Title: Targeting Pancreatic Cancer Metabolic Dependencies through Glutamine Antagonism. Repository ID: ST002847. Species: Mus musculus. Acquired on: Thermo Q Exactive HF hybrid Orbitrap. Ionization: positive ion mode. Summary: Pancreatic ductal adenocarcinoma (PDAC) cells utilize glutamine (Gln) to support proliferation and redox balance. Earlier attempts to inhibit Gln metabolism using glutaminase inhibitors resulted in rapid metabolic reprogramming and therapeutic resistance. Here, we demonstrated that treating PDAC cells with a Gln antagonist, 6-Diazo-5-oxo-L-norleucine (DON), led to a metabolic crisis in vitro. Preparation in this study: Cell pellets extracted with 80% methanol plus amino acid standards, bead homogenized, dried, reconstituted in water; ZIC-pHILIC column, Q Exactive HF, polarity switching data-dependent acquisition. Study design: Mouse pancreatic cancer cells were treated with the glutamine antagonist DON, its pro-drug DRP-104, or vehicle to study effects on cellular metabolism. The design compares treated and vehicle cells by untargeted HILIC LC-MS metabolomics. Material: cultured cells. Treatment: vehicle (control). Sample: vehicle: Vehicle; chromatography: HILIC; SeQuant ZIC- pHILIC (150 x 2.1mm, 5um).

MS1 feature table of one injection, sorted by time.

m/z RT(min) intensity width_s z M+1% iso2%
371.315 2.37 2.7e5 20 1 21 -
780.552 2.37 2.6e5 34 1 66 -
758.568 2.41 1.7e7 39 1 41 -
472.112 2.41 8.3e5 20 1 18 56
746.568 2.41 7.6e5 55 1 49 -
794.603 2.41 6.8e5 43 - - -
308.043 2.41 5.7e5 20 - - -
796.619 2.41 5.6e5 38 - - -
744.553 2.41 5.0e5 52 - - -
678.505 2.41 5.0e5 37 1 44 -
663.452 2.41 4.8e5 31 1 43 -
690.541 2.41 4.2e5 34 1 50 -
352.356 2.41 3.6e5 21 1 30 -
717.561 2.41 3.1e5 38 - - -
806.567 2.41 2.5e5 32 - - -
338.341 2.44 1.2e7 33 1 21 2
733.556 2.44 6.0e6 36 - - -
730.537 2.44 3.4e6 32 1 36 -
704.521 2.44 2.6e6 32 1 38 -
419.372 2.44 2.0e6 29 1 21 4
436.399 2.44 1.6e6 33 1 26 4
312.325 2.44 1.3e6 31 1 20 -
785.587 2.44 1.1e6 39 - - -
808.582 2.44 9.1e5 39 1 54 -
324.325 2.44 8.0e5 26 1 20 -
401.340 2.44 7.7e5 29 1 32 -
452.321 2.44 4.0e5 25 1 24 -
724.526 2.44 3.7e5 53 1 45 -
763.593 2.44 3.7e5 39 - - -
832.582 2.44 3.2e5 30 - - -
768.553 2.44 2.8e5 56 1 49 -
86.097 2.44 2.6e5 126 - - -
750.541 2.44 2.6e5 39 1 59 -
78.087 2.44 2.6e5 8 - - -
78.063 2.44 2.5e5 25 - - -
676.489 2.44 2.4e5 23 1 42 -
121.971 2.44 2.4e5 10 - - -
121.993 2.44 2.3e5 8 - - -
417.356 2.48 2.8e6 31 1 21 -
434.383 2.48 2.4e6 32 1 25 -
336.325 2.48 6.1e5 32 1 29 -
701.557 2.48 4.8e5 30 - - -
121.990 2.48 3.5e5 10 - - -
284.294 2.51 2.8e6 32 1 16 -
718.537 2.51 4.6e5 41 - - -
310.310 2.51 4.1e5 36 - - -
352.320 2.51 2.7e5 31 - - -
121.989 2.54 3.2e5 30 - - -
78.084 2.54 2.4e5 14 - - -
391.341 2.57 8.2e6 35 1 18 2
393.285 2.60 6.1e6 28 1 16 2
408.367 2.60 4.7e6 34 1 19 -
376.259 2.60 4.0e6 26 1 18 3
389.325 2.60 5.3e5 28 1 26 -
406.352 2.60 4.6e5 32 1 28 -
343.320 2.64 3.2e5 33 - - -
122.012 2.64 2.5e5 27 - - -
329.004 2.66 2.3e5 27 - - -
78.062 2.66 2.3e5 40 - - -
363.310 2.70 8.4e5 30 1 23 10
380.336 2.70 4.1e5 28 1 20 -
98.984 2.70 4.1e5 48 - - -
327.007 2.70 2.5e5 28 - - -
239.127 2.70 2.4e5 15 - - -
149.023 2.73 9.6e6 19 1 6 -
524.297 2.73 6.2e5 28 1 34 -
550.385 2.73 3.3e5 46 1 31 -
384.295 2.73 3.1e5 20 - - -
263.200 2.73 2.6e5 16 - - -
121.968 2.73 2.5e5 28 - - -
177.054 2.76 3.3e6 14 1 7 -
223.096 2.76 6.8e5 17 1 14 -
413.323 2.76 3.9e5 49 - - -
583.323 2.76 3.3e5 35 1 25 -
526.313 2.76 3.1e5 40 1 38 -
256.263 2.76 2.6e5 35 1 19 -
524.370 2.82 8.8e5 45 - - -
158.154 2.82 3.9e5 15 - - -
581.307 2.82 2.7e5 32 1 30 -
480.343 2.82 2.5e5 35 - - -
309.226 2.84 7.3e5 15 1 16 -
480.307 2.84 4.3e5 38 1 30 -
172.115 2.84 2.7e5 26 - - -
464.312 2.84 2.5e5 33 - - -
331.204 2.84 2.3e5 15 - - -
276.138 2.87 2.3e5 13 - - -
522.354 2.89 4.9e6 36 1 22 1
228.196 2.89 1.9e6 24 1 9 -
207.159 2.89 6.5e5 12 1 10 14
335.211 2.89 2.9e5 16 - - -
525.373 2.89 2.8e5 40 - - -
121.989 2.89 2.6e5 18 - - -
466.328 2.89 2.5e5 42 - - -
508.375 2.91 8.0e5 43 - - -
497.342 2.91 7.0e5 38 1 19 -
438.297 2.91 5.1e5 34 - - -
510.390 2.91 3.6e5 47 - - -
251.185 2.94 1.0e6 13 1 12 -
149.060 2.94 3.8e5 13 - - -
483.363 2.94 3.2e5 38 - - -
494.323 2.99 1.1e6 30 1 24 -
482.323 2.99 3.0e5 43 - - -
509.378 2.99 2.4e5 39 - - -
496.339 3.01 3.3e6 33 - - -
482.359 3.01 1.4e6 34 - - -
216.196 3.01 4.0e5 13 1 11 -
171.149 3.05 5.4e5 15 1 9 -
468.307 3.05 5.1e5 26 1 28 -
183.101 3.05 3.5e5 11 - - -
226.180 3.07 3.2e6 11 1 11 -
244.190 3.07 1.2e6 11 1 10 -
198.185 3.07 2.4e5 16 - - -
343.295 3.10 2.9e5 21 1 24 -
388.253 3.12 3.2e5 13 1 19 -
193.143 3.14 6.8e5 10 1 8 -
344.227 3.16 4.6e5 12 1 17 -
233.914 3.18 3.1e5 47 - - -
156.138 3.23 2.9e6 11 1 7 -
168.069 3.23 4.9e5 49 - - -
212.164 3.23 3.6e5 9 - - -
283.174 3.25 6.2e5 9 - - -
300.201 3.25 5.6e5 9 1 10 -
298.273 3.27 2.5e5 38 - - -
453.342 3.27 2.5e5 12 1 29 -
239.148 3.29 2.1e6 7 1 8 -
265.164 3.29 3.6e5 7 - - -
167.107 3.29 3.0e5 8 - - -
256.175 3.29 2.5e5 7 - - -
198.149 3.32 4.2e5 7 - - -
192.159 3.32 4.0e5 11 - - -
250.987 3.32 2.9e5 11 - - -
231.170 3.32 2.3e5 8 - - -
195.122 3.34 7.7e5 16 1 7 8
282.278 3.39 6.1e5 52 1 18 -
300.289 3.41 9.3e5 49 1 19 -
213.098 3.45 3.1e6 68 1 1 3
300.992 3.45 1.1e6 29 1 14 -
168.069 3.45 4.0e5 14 - - -
214.099 3.45 2.5e5 60 - - -
114.091 3.47 1.3e6 22 - - -
214.090 3.49 1.7e6 61 1 6 -
227.175 3.56 6.5e5 23 - - -
234.077 3.58 7.6e5 57 - - -
160.076 3.60 2.4e5 14 - - -
181.026 3.64 8.9e5 14 1 5 -
167.993 3.79 3.8e6 14 1 5 7
270.941 3.79 2.5e5 15 - - -
151.096 3.84 5.4e5 22 - - -
100.076 3.84 4.1e5 22 - - -
183.988 3.95 2.7e5 19 - - -
174.022 4.00 2.3e5 30 - - -
206.138 4.02 3.1e5 28 - - -
178.029 4.04 3.8e5 30 - - -
168.069 4.17 8.2e5 40 - - -
123.080 4.24 2.6e5 7 - - -
79.022 4.34 5.9e6 18 1 2 4
123.030 4.37 9.5e5 8 - - -
123.079 4.37 8.2e5 6 1 9 -
121.983 4.37 3.0e5 12 - - -
78.081 4.37 2.9e5 14 - - -
78.069 4.37 2.4e5 11 - - -
80.050 4.39 1.4e6 20 - - -
122.733 4.39 2.7e5 14 - - -
121.962 4.39 2.5e5 9 - - -
122.006 4.39 2.5e5 13 - - -
123.379 4.39 2.4e5 14 - - -
124.052 4.41 2.0e6 19 1 5 -
119.060 4.41 1.1e6 17 1 6 -
123.080 4.41 1.1e6 12 1 7 -
123.031 4.41 9.4e5 14 1 8 -
123.006 4.41 3.4e5 12 - - -
123.055 4.44 2.9e8 20 1 7 -
96.045 4.44 4.1e5 19 - - -
79.042 4.44 3.4e5 19 - - -
121.982 4.47 4.0e5 10 - - -
123.105 4.47 3.0e5 19 - - -
78.058 4.47 2.9e5 15 - - -
121.959 4.49 3.1e5 10 - - -
122.004 4.49 3.1e5 9 - - -
123.069 4.49 2.4e5 15 - - -
78.080 4.52 3.0e5 10 - - -
121.961 4.52 2.9e5 22 - - -
123.006 4.52 2.9e5 9 - - -
123.031 4.54 7.9e5 6 - - -
121.983 4.54 4.1e5 5 - - -
123.081 4.58 6.9e5 5 - - -
109.076 4.58 5.5e5 28 - - -
167.092 4.60 2.6e6 22 1 5 -
123.030 4.60 4.6e5 7 - - -
121.983 4.60 3.0e5 8 - - -
250.093 4.78 2.8e5 21 1 13 -
211.098 4.89 1.8e6 24 - - -
180.044 4.91 1.7e6 32 1 2 2
176.037 4.91 1.3e6 31 1 5 3
168.069 4.98 8.9e5 93 - - -
152.070 5.19 6.5e5 19 1 7 -
170.081 5.23 4.4e6 19 1 6 -
121.040 5.28 1.3e6 23 - - -
139.050 5.28 6.6e5 23 1 6 -
271.074 5.39 3.7e5 28 - - -
